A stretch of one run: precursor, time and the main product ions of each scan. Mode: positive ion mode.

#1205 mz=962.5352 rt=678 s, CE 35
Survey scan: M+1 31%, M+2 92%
Product m/z	rel. int.
878.8038	10000
881.5202	9746
878.0715	9019
808.0645	4451
794.9299	3101

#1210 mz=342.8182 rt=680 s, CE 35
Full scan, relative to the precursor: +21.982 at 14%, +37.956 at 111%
Product m/z	rel. int.
324.0974	10000
296.2323	532
325.1978	255
258.8633	242
252.0826	215

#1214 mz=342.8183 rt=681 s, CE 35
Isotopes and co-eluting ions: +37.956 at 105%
Product m/z	rel. int.
324.1148	10000
296.1312	775
296.8632	286
324.9138	245
252.0814	235

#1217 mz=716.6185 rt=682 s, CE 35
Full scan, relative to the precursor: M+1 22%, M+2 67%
Product m/z	rel. int.
670.5019	10000
632.5654	7041
631.9232	1384
586.3830	820
693.3527	526
630.5519	427
548.4546	408
580.5871	246
418.4186	241
674.5608	226
502.1396	209

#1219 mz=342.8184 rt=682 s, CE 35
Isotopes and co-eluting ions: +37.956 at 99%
Product m/z	rel. int.
324.2148	10000
296.2755	878
296.9105	518
259.0020	433
252.0091	350

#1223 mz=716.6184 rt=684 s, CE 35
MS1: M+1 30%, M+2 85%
Product m/z	rel. int.
670.3378	10000
632.4196	7456
548.5546	1000
586.4927	788
630.5082	315
674.1625	217

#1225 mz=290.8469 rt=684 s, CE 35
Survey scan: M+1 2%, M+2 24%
Product m/z	rel. int.
206.8657	10000
122.8766	208

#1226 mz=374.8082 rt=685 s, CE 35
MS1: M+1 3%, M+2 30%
Product m/z	rel. int.
290.7415	10000

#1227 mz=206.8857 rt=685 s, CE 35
Product m/z	rel. int.
122.8246	10000

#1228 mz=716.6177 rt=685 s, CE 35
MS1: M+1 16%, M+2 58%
Product m/z	rel. int.
670.5020	10000
632.3911	6943
669.8719	1365
586.5038	1274
548.5216	415
547.7971	387
693.2903	294
418.4399	267
674.3510	263

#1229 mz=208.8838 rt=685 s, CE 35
Product m/z	rel. int.
124.7983	10000
122.8481	5068

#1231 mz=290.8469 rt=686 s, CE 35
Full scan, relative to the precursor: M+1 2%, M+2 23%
Product m/z	rel. int.
206.8313	10000

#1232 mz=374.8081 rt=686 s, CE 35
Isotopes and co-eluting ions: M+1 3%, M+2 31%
Product m/z	rel. int.
290.7543	10000

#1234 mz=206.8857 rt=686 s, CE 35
Product m/z	rel. int.
122.8126	10000

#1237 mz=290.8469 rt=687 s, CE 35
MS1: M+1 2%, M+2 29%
Product m/z	rel. int.
206.7918	10000
122.8639	214

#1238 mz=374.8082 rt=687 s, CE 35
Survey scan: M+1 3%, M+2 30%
Product m/z	rel. int.
290.7484	10000

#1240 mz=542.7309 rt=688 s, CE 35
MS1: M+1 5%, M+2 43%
Product m/z	rel. int.
458.4664	10000
290.7542	1262
374.7485	498

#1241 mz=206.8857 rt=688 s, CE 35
Product m/z	rel. int.
122.8425	10000

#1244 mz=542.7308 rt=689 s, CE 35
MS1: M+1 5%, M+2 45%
Product m/z	rel. int.
458.5088	10000
290.7527	1129

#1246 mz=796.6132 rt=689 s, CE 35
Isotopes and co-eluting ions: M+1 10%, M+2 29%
Product m/z	rel. int.
544.4210	10000
712.2128	8105
628.3223	5415
542.5286	3938
460.5273	1747
626.6060	1079
710.5054	903
627.6957	746
711.5756	479
541.9100	327
625.9011	323
292.7874	311

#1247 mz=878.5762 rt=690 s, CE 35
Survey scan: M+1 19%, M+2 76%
Product m/z	rel. int.
794.1132	10000
542.5088	9932
710.3122	8018
626.2833	3582
458.5616	2527
290.8333	706
709.5148	515

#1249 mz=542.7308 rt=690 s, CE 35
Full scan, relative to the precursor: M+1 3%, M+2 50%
Product m/z	rel. int.
458.4620	10000
290.8217	1188
374.6735	562

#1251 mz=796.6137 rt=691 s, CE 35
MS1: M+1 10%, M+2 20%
Product m/z	rel. int.
544.4211	10000
712.3922	7778
628.5079	5044
542.4676	4392
711.7869	2216
460.5447	1879
627.7138	1467
458.5336	1071
290.7534	871
626.6153	804
626.0137	591
709.7967	499
292.7782	320
549.9073	279
710.4737	249

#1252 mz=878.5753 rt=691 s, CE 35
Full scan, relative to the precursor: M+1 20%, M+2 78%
Product m/z	rel. int.
794.1139	10000
542.4538	9722
710.3157	7891
626.3066	4148
290.8601	529
793.3762	526
709.4376	430

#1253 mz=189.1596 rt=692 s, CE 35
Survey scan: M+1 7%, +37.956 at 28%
Product m/z	rel. int.
129.9865	10000
59.9374	1986
84.0471	695

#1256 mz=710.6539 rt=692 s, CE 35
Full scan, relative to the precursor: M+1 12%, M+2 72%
Product m/z	rel. int.
542.5837	10000
625.7175	2888
626.3983	2722
664.1223	1024
541.8826	940
544.2213	573
627.0880	535
580.4618	509
664.8070	441
290.7371	389
547.7156	371
623.9153	359
603.8731	332
539.9246	202

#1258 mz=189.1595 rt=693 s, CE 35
Product m/z	rel. int.
129.9625	10000
59.9075	1924
84.0166	724

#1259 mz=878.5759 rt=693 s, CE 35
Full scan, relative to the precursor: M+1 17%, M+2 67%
Product m/z	rel. int.
542.5119	10000
794.2795	9561
710.3253	7583
626.3116	3740
458.4837	2194
709.4835	1323
793.3453	964
290.7539	500

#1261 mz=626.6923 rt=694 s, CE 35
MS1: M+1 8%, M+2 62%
Product m/z	rel. int.
542.2060	10000
542.8326	7305
456.8254	4531
458.2568	3376
433.2134	2493
608.9097	1178
208.8569	1133
351.1185	715
462.8420	645
580.3889	583
252.0242	576
232.2160	492
455.9634	473
453.3377	380
508.7902	358
418.0013	339
459.1057	278
192.0309	237
505.7762	217
550.7507	215
478.8223	201

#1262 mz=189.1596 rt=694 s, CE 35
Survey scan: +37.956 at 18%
Product m/z	rel. int.
129.9566	10000
59.9129	1974
83.9429	744
171.1133	236

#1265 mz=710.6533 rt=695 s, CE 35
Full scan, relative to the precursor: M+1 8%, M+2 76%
Product m/z	rel. int.
625.6882	10000
626.8124	6230
542.7770	3745
541.9622	3533
663.8885	1987
567.3631	1921
541.0236	1880
664.9423	1742
568.0176	1727
493.9438	1707
636.8219	1367
624.5838	1307
562.0082	1267
566.3999	901
418.0555	806
492.8444	671
398.8807	607
557.4891	570
675.5353	511
526.0226	490
351.9651	487
650.0206	453

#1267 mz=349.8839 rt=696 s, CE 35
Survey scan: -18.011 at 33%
Product m/z	rel. int.
265.8069	10000
181.9153	2200

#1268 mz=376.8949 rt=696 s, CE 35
Product m/z	rel. int.
292.9748	10000
234.0563	851
359.0403	637
232.0976	400
331.1496	323
181.8021	249
183.7788	212
249.9189	202

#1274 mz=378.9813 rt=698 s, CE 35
Product m/z	rel. int.
208.9045	10000

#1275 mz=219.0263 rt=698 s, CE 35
Product m/z	rel. int.
129.9626	10000
201.1279	9106
89.0803	3159
89.9338	2163
72.0526	2014
191.1348	1344
129.0663	1206
132.9903	1126
187.0155	804
83.9607	745
144.8355	704
158.9249	593
115.8583	537

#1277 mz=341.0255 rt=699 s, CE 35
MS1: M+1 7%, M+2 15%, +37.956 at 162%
Product m/z	rel. int.
208.9667	10000
324.0916	2300
323.1185	1724
281.2838	557
256.8428	388
282.2083	235
266.7752	228
264.9422	213
192.9471	211

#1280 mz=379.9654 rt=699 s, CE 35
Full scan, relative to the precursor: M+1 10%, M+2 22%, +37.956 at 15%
Product m/z	rel. int.
247.8915	10000
208.9089	4202
209.9253	486

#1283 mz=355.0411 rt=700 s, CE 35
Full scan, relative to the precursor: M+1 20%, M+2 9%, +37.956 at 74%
Product m/z	rel. int.
337.0590	10000
338.2355	3638
208.9960	2932
313.2591	1952
222.8731	1213
249.8935	1144
284.1301	775
271.0688	660
295.3502	473
183.1306	471
248.9424	409
339.9608	388
235.8980	347
211.9146	344
265.1713	338
162.9002	307
309.0494	296
231.2936	284
319.2180	264
336.1208	243
294.2360	222

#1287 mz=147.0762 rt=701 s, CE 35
Product m/z	rel. int.
129.9499	10000

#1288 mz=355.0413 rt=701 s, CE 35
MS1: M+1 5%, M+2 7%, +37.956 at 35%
Product m/z	rel. int.
337.0214	10000
326.3208	7812
313.3520	5508
337.9809	4722
209.0861	4573
223.0717	3479
266.9328	2756
295.9660	1008
251.1355	931
193.0409	869
277.9143	747
324.1818	729
276.1232	696
275.0872	644
305.0892	603
266.1921	555
238.9257	555
280.7395	505

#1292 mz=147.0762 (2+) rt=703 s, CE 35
Product m/z	rel. int.
129.9327	10000

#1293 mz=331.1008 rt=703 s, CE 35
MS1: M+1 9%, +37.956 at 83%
Product m/z	rel. int.
314.2350	10000
184.9724	778
169.0511	312

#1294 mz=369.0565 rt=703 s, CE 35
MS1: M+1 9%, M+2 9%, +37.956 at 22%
Product m/z	rel. int.
223.0534	10000
351.0446	986
351.9350	374
333.0064	360
309.1002	229
221.9445	203

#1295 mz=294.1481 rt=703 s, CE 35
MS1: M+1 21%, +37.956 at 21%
Product m/z	rel. int.
148.0409	10000
146.9695	9561
132.0248	4038
247.9698	2615
276.2418	2435
233.0569	1312
173.9650	853
130.1093	617
264.1206	412
131.1149	336
251.0561	269

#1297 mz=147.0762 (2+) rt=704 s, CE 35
Product m/z	rel. int.
129.9460	10000

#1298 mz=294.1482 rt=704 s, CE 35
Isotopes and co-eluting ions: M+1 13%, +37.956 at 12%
Product m/z	rel. int.
148.0826	10000
146.9861	8667
132.0238	2583
275.9988	1447
130.1364	809
258.0382	647
277.1558	476
130.9570	388
233.0064	356
232.2758	254
205.2327	214

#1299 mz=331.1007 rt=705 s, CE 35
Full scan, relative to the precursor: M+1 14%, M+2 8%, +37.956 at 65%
Product m/z	rel. int.
314.1375	10000
313.2906	2439
185.1361	927
169.0054	560
151.0302	285
152.1536	203

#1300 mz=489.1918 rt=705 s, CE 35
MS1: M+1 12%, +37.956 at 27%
Product m/z	rel. int.
343.2950	10000
472.1096	7607
338.8690	4641
471.2121	4038
373.9716	3567
147.0569	1747

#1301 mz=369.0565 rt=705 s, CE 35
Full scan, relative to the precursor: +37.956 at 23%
Product m/z	rel. int.
222.9349	10000
351.0158	1331
310.1758	445
185.1417	234

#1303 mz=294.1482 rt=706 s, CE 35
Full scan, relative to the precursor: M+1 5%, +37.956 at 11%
Product m/z	rel. int.
146.9369	10000
148.0612	9658
131.9390	1742
276.2545	699
231.9290	688
129.9769	454
275.3321	411
130.8973	409
258.2263	350

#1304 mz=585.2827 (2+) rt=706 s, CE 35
Product m/z	rel. int.
501.3362	10000
438.8796	7598
347.4140	6284
566.9711	4536
327.9615	4431
569.8411	4307
342.1144	3838
391.1133	3149
452.3034	2458
487.1543	2231

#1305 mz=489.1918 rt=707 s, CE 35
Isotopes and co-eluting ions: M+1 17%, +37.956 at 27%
Product m/z	rel. int.
146.9066	10000
207.1600	4792
208.8918	2433

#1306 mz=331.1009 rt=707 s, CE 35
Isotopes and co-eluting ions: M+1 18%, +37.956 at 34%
Product m/z	rel. int.
314.2321	10000
185.1326	712
169.0120	446
184.0501	220

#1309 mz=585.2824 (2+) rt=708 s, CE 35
Product m/z	rel. int.
439.3215	10000
512.7632	8022
438.7124	6538
314.9426	4504
380.8327	3499
386.1492	3057
567.9550	2754
403.1225	2686
460.4131	2167
381.4908	1915
435.0261	1730
567.1935	1649
463.1296	1646
347.3562	1135
384.9246	1003

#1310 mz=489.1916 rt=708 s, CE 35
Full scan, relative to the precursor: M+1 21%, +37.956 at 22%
Product m/z	rel. int.
445.9063	10000
416.0935	8950
470.6507	8618
147.1843	4475
205.1012	3555

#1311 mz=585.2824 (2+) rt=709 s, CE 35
Product m/z	rel. int.
439.2307	10000
395.5463	6411
438.6085	6221
347.5500	3950
386.2189	3528
458.3063	3423
487.2770	3328
221.4641	3232
228.4296	3047
448.2583	1993
243.5074	1986
450.0158	1947
461.0424	1875
286.0951	1772
463.0227	1667
497.7748	1628
549.0206	1353
287.1885	1348
201.0020	1323
948.3939	1312
202.9390	1242
525.4576	923

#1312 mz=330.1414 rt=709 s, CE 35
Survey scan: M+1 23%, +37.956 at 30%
Product m/z	rel. int.
184.0717	10000
312.3008	3210
286.1404	512
313.0060	203

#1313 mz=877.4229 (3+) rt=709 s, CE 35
Product m/z	rel. int.
690.5975	10000

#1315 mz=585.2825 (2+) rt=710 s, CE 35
Product m/z	rel. int.
562.0585	10000
439.4753	9824
296.9308	8945
347.0605	5723
222.0667	5361
438.7552	4316
446.8926	3875
422.4656	3862
568.5357	3616
243.2267	3611
184.6542	3291
404.1976	2554
303.2778	2292

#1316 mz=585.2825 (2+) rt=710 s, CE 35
Product m/z	rel. int.
438.9437	10000
568.5053	5669
486.9690	1842
395.7400	1807
567.3389	1749
549.1320	1354
439.8651	1321
403.1251	1317
242.9754	1030
347.0696	787
443.4448	787

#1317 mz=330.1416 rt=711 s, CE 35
Product m/z	rel. int.
184.0149	10000
312.3193	4819
311.3532	764
286.2088	491
241.0356	409

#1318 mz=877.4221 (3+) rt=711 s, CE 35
Product m/z	rel. int.
706.1737	10000
520.4266	8291
506.6853	7539
610.1171	7051

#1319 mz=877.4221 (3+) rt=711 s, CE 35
Product m/z	rel. int.
520.8740	10000
628.2968	7323
522.8244	6738
706.2902	6026

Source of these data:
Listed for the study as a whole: Petroselinum crispum, blank sample
Acquired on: LTQ-FT (Thermo Fisher Scientific)
Sample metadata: cultivar: Paramount; treatment: greenhouse grown; organism: Petroselinum crispum; tissue: shoot
Study: LC-MS analysis of parsley
